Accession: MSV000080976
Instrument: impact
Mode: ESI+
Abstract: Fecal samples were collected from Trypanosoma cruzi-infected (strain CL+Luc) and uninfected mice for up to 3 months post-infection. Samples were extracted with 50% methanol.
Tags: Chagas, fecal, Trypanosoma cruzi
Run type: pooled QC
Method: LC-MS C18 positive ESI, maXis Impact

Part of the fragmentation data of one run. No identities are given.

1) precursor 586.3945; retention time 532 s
87.048;0.38
89.064;0.32
99.086;0.55
115.079;0.37
117.095;0.62
133.089;0.37
157.126;0.49
175.137;0.76
177.121;0.41
186.131;0.31
299.145;1.00
300.145;0.34
371.238;0.27
389.249;0.29
447.296;0.35

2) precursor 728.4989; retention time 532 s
81.034;0.28
87.049;0.37
99.084;0.44
108.091;0.79
115.080;0.27
117.096;1.00
133.091;0.26
137.113;0.41
157.125;0.71
166.134;0.32
175.137;0.48
186.127;0.42
233.182;0.39
389.254;0.31
447.295;0.46
505.342;0.51
563.374;0.26
621.422;0.51
674.128;0.30
699.485;0.33
703.456;0.29
703.789;0.36

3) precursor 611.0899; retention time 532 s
99.085;0.29
117.095;0.37
133.091;0.11
157.104;0.12
175.138;0.18
186.127;0.12
313.202;0.12
371.246;0.12
382.226;0.15
387.241;0.12
389.254;0.30
393.212;0.11
411.252;0.10
447.295;0.21
469.296;0.12
495.277;0.24
505.331;0.12
549.362;0.11
608.044;0.12
609.042;0.17
609.341;1.00
609.399;0.16

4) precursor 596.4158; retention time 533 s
87.048;0.65
89.065;0.52
99.086;0.46
115.079;0.71
117.096;1.00
133.090;0.93
142.946;0.38
157.106;0.55
175.135;0.97
329.191;0.38
331.210;0.43
371.249;0.66
389.250;0.67
393.212;0.65
447.294;0.97
451.246;0.41
476.798;0.55
505.321;0.50
509.294;0.68
563.380;0.76
567.331;0.65
593.371;0.53

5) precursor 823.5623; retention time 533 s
87.051;0.25
99.086;0.32
103.044;0.24
108.091;0.60
117.095;1.00
133.089;0.21
137.112;0.35
157.107;0.22
157.126;0.40
175.137;0.92
186.123;0.23
233.178;0.23
331.213;0.28
347.167;0.19
389.260;0.26
447.295;0.33
505.335;0.19
579.342;0.22
679.459;0.19
695.413;0.25
753.458;0.35
822.015;0.52

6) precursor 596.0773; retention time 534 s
87.050;0.56
89.064;0.46
115.082;0.29
117.098;0.79
133.090;0.62
175.099;0.31
175.135;0.70
177.115;0.37
233.175;0.37
349.184;0.35
363.169;0.29
389.249;1.00
393.209;0.43
447.293;0.87
451.250;0.70
505.324;0.63
509.299;0.43
563.380;0.56
567.337;0.38
581.343;0.42
593.386;0.47
594.049;0.29

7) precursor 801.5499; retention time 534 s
87.050;0.25
99.086;0.54
101.100;0.17
108.091;0.73
115.081;0.21
117.096;1.00
137.116;0.19
157.109;0.19
157.126;0.40
175.137;0.61
184.080;0.27
233.175;0.40
291.218;0.18
361.183;0.22
389.252;0.38
447.291;0.32
477.270;0.17
504.335;0.17
505.329;0.22
593.352;0.20
651.386;0.20
781.500;0.23

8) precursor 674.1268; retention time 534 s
87.048;0.19
89.063;0.15
108.091;0.12
117.096;0.31
133.091;0.14
175.136;0.14
177.115;0.11
371.235;0.10
437.232;0.09
614.738;0.15
615.079;0.17
615.413;0.10
667.433;0.12
670.458;0.57
670.699;0.12
670.955;1.00
671.211;0.10
671.459;0.59
671.757;0.11
671.952;0.11
672.095;0.14
672.434;0.19

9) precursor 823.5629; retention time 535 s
81.038;0.18
99.084;0.21
103.044;0.19
108.091;0.23
115.079;0.41
117.097;1.00
133.087;0.17
157.110;0.52
157.123;0.41
175.137;0.39
186.129;0.38
273.188;0.18
389.254;0.43
447.294;0.38
505.338;0.18
753.483;0.21
766.827;0.17
767.182;0.27
767.506;0.19
795.041;0.17
821.562;0.19
822.020;0.30

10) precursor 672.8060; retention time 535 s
99.084;0.06
115.079;0.04
117.095;0.11
133.089;0.06
157.132;0.05
175.138;0.07
389.220;0.05
410.257;0.05
614.746;0.08
615.086;0.04
615.420;0.06
623.398;0.04
669.088;0.04
669.450;0.27
669.870;0.04
669.956;0.22
670.106;0.05
670.456;1.00
670.691;0.12
670.782;0.05
670.959;0.62
671.198;0.04

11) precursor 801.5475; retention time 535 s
99.085;0.29
108.091;0.16
115.081;0.35
117.095;1.00
157.107;0.27
157.126;0.44
175.136;0.50
184.078;0.30
186.128;0.27
233.178;0.48
331.214;0.21
389.256;0.28
447.293;0.33
477.280;0.18
505.338;0.20
535.349;0.16
536.320;0.18
651.390;0.23
709.440;0.30
767.491;0.16
781.840;0.24
799.522;0.19

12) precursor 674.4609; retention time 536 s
87.049;0.16
99.085;0.14
115.079;0.12
117.098;0.16
133.090;0.21
175.140;0.25
177.114;0.14
389.249;0.15
447.298;0.11
491.310;0.12
505.331;0.11
521.288;0.11
614.743;0.15
615.073;0.14
670.961;1.00
671.458;0.42
671.757;0.15
671.962;0.22
672.095;0.15
672.422;0.22
672.686;0.17
672.743;0.24
